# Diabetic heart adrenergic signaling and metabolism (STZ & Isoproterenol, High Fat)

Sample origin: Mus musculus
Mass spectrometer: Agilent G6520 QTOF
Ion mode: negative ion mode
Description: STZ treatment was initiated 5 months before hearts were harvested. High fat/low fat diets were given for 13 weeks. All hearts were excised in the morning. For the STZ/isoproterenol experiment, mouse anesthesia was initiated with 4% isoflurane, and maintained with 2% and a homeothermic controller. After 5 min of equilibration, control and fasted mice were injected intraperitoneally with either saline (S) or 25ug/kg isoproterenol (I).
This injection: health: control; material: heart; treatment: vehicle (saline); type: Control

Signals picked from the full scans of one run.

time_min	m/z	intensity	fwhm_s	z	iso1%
2.31	134.887	8.0e3	11	-	-
2.33	955.942	4.7e5	16	1	20
2.33	682.565	5.9e4	15	1	50
2.33	679.498	2.7e4	9	-	-
2.33	681.496	2.4e4	14	-	-
2.33	614.507	2.4e4	11	1	45
2.33	982.960	2.1e4	16	-	-
2.33	119.029	1.6e4	32	1	8
2.33	641.533	6.3e3	9	-	-
2.33	709.918	5.3e3	17	1	19
2.33	116.922	5.1e3	13	1	15
2.34	441.115	2.8e4	10	1	32
2.34	640.521	9.8e3	9	-	-
2.34	642.531	8.1e3	8	1	44
2.34	211.069	6.5e3	7	1	18
2.36	264.148	5.9e4	5	1	17
2.38	530.283	1.1e5	11	1	25
2.38	313.085	1.7e4	5	1	14
2.38	1170.607	9.5e3	5	1	103
2.38	277.108	7.1e3	7	-	-
2.38	514.283	5.6e3	5	-	-
2.38	592.341	5.2e3	4	2	80
2.39	552.291	7.9e4	7	1	33
2.39	121.034	2.6e4	5	1	7
2.39	528.288	1.5e4	7	1	29
2.39	327.219	1.3e4	7	1	23
2.39	1097.605	1.0e4	7	1	60
2.39	1193.641	8.5e3	4	1	73
2.39	1125.634	8.4e3	7	1	58
2.39	1123.625	7.3e3	6	1	49
2.39	1048.540	5.7e3	4	-	-
2.41	626.325	5.0e5	5	1	35
2.41	578.324	1.4e5	5	1	30
2.41	481.219	3.4e4	6	1	28
2.41	598.295	2.3e4	6	1	35
2.41	504.291	2.1e4	8	1	35
2.41	255.221	1.6e4	10	-	-
2.41	513.208	1.0e4	6	-	-
2.41	1122.638	8.7e3	6	-	-
2.41	152.987	7.3e3	8	-	-
2.41	457.219	7.2e3	8	1	27
2.41	1149.671	7.1e3	4	1	57
2.41	303.220	5.8e3	6	1	25
2.41	459.232	5.5e3	10	-	-
2.41	567.310	5.0e3	6	-	-
2.43	554.325	3.9e5	6	1	28
2.43	580.334	1.1e5	5	1	30
2.43	433.220	1.7e4	7	1	25
2.43	506.305	1.5e4	8	-	-
2.43	538.331	1.2e4	7	1	32
2.43	976.537	8.7e3	6	1	51
2.43	1004.567	6.0e3	7	1	56
2.43	990.551	5.2e3	6	1	60
2.43	608.367	5.1e3	6	-	-
2.43	1073.630	4.7e3	5	1	54
2.44	582.356	2.7e5	8	1	30
2.44	556.307	1.1e5	7	1	26
2.44	480.291	6.3e4	8	1	31
2.44	409.220	5.1e4	9	1	22
2.44	508.321	4.2e4	8	1	27
2.44	435.235	2.3e4	8	1	27
2.44	494.306	1.3e4	9	1	30
2.44	568.339	1.2e4	8	1	32
2.44	540.317	9.2e3	7	1	27
2.44	1077.664	8.7e3	6	1	63
2.44	468.231	4.7e3	7	1	31
2.46	584.340	6.8e4	8	1	28
2.46	437.250	4.2e4	8	1	24
2.46	560.311	2.1e4	12	1	29
2.46	932.568	9.8e3	6	1	45
2.46	463.265	9.6e3	8	-	-
2.46	522.337	8.6e3	9	1	32
2.46	464.273	7.4e3	8	1	29
2.46	904.538	7.1e3	7	1	53
2.46	1053.630	6.7e3	8	1	64
2.46	596.368	6.5e3	7	-	-
2.48	590.291	4.7e3	7	1	38
2.51	111.013	3.0e4	13	1	7
2.63	498.912	9.6e3	6	1	8
2.74	489.259	9.4e3	7	1	33
2.77	979.985	1.3e5	89	-	-
2.77	279.026	3.1e4	28	1	12
2.79	243.051	2.0e4	28	-	-
2.86	582.216	2.4e4	14	1	30
2.86	193.062	5.9e3	40	1	13
2.87	1071.511	1.0e4	10	1	60
2.89	524.260	9.5e5	12	1	32
2.89	1049.529	4.1e4	9	1	61
2.89	327.219	3.4e4	12	1	23
2.89	473.265	6.8e3	8	-	-
2.89	546.240	6.4e3	13	1	35
2.92	421.210	2.4e5	8	1	22
2.92	1025.530	7.8e3	10	1	68
2.94	500.259	9.3e4	13	1	28
2.94	460.265	9.6e3	12	1	29
2.96	121.023	8.3e3	10	1	10
2.96	1003.545	5.5e3	9	1	49
2.96	321.196	4.6e3	7	1	19
2.97	462.281	3.6e4	14	1	29
2.97	307.181	5.8e3	8	1	20
2.97	337.191	4.4e3	8	1	22
2.99	368.962	2.7e4	8	1	9
2.99	1005.561	6.5e3	10	1	53
2.99	196.028	6.4e3	18	-	-
2.99	412.950	4.7e3	8	-	-
3.01	436.266	5.6e4	14	1	25
3.02	478.275	9.0e4	13	1	26
3.02	476.260	6.9e4	13	1	26
3.04	293.166	2.6e4	8	1	16
3.06	464.296	2.9e4	19	-	-
3.06	980.987	2.8e4	88	-	-
3.06	506.306	4.7e3	16	1	30
3.07	452.261	9.9e4	13	1	24
3.09	480.291	2.1e5	17	1	26
3.09	283.251	1.1e4	26	-	-
3.09	538.246	9.1e3	17	1	26
3.11	865.473	3.0e4	11	1	59
3.11	279.150	7.7e3	9	1	19
3.11	309.161	6.5e3	7	1	18
3.11	207.059	6.0e3	87	-	-
3.11	353.189	5.5e3	8	1	18
3.11	467.298	5.1e3	7	-	-
3.12	466.286	1.3e4	13	-	-
3.14	465.291	2.9e4	10	-	-
3.14	540.249	4.9e3	17	1	30
3.17	265.136	5.9e4	9	1	14
3.17	339.186	2.7e4	10	1	22
3.17	287.148	4.4e3	42	-	-
3.19	134.040	1.3e4	30	-	-
3.19	841.475	5.4e3	13	1	61
3.24	239.056	4.9e3	8	1	19
3.26	325.170	1.3e5	10	1	20
3.27	207.128	9.5e3	10	1	16
3.29	817.475	2.9e4	14	1	53
3.29	183.003	6.5e3	15	1	16
3.32	311.155	1.5e5	10	1	18
3.37	602.423	4.7e3	14	1	47
3.39	390.252	1.2e4	12	1	27
3.42	297.140	4.5e4	11	1	21
3.44	388.235	8.1e3	12	1	26
3.45	407.279	1.8e4	11	1	32
3.45	275.156	5.5e3	12	1	19
3.49	604.439	9.1e3	16	1	42
3.49	362.222	6.1e3	14	-	-
3.49	574.429	5.6e3	17	1	40
3.49	409.293	5.2e3	11	-	-
3.50	386.221	1.4e4	12	1	23
3.50	405.140	7.6e3	64	-	-
3.55	157.028	7.9e3	27	-	-
3.57	769.474	1.2e4	21	1	51
3.62	355.249	7.1e4	13	1	26
3.64	357.264	4.0e4	15	1	26
3.65	359.279	8.9e3	14	-	-
3.70	888.545	3.5e4	29	1	60
3.74	327.219	4.8e6	17	1	25
3.74	191.170	5.5e3	16	-	-
3.74	409.220	5.2e3	14	1	25
3.75	331.249	3.8e5	16	1	22
3.75	363.195	3.7e4	18	1	24
3.75	507.277	3.7e4	16	1	32
3.75	365.199	1.8e4	18	1	25
3.75	819.490	8.5e3	30	1	57
3.77	329.234	1.5e6	18	1	24
3.77	864.503	4.3e4	46	1	55
3.77	333.263	3.1e4	16	1	20
3.77	1156.756	1.9e4	15	1	82
3.77	325.203	8.2e3	16	1	32
3.79	130.080	1.1e5	37	1	8
3.79	509.290	1.0e4	16	1	32
3.79	385.178	6.8e3	13	-	-
3.82	866.504	2.1e4	49	1	45
3.84	317.234	5.9e3	12	1	29
3.85	335.281	1.4e4	15	1	23
3.87	315.218	1.2e4	14	1	30
3.89	303.220	1.8e6	15	1	23
3.89	307.250	2.1e5	16	1	21
3.89	618.454	6.1e3	28	-	-
3.89	259.231	4.7e3	16	-	-
3.90	305.235	6.2e5	16	1	20
3.92	309.267	7.7e5	16	1	21
3.92	483.278	1.3e4	16	1	30
3.92	1132.758	8.4e3	16	1	79
3.94	817.481	5.9e3	22	-	-
3.94	588.446	4.9e3	21	1	43
3.95	323.281	1.4e4	17	1	26
3.95	339.193	8.9e3	15	1	21
3.97	301.204	2.0e5	16	1	21
3.97	295.251	4.5e4	17	1	25
3.97	341.199	4.5e3	25	-	-
3.99	814.509	6.3e3	54	-	-
4.00	293.235	9.7e3	14	1	27
4.00	321.229	5.8e3	12	1	26
4.00	366.095	4.8e3	64	-	-
4.02	281.236	5.5e6	18	1	20
4.02	337.297	9.3e4	17	1	25
4.02	377.220	6.2e3	18	1	26
4.05	1110.772	2.9e4	17	1	59
4.05	461.293	1.5e4	16	1	29
4.05	583.449	7.3e3	13	1	38
4.05	337.180	4.4e3	13	-	-
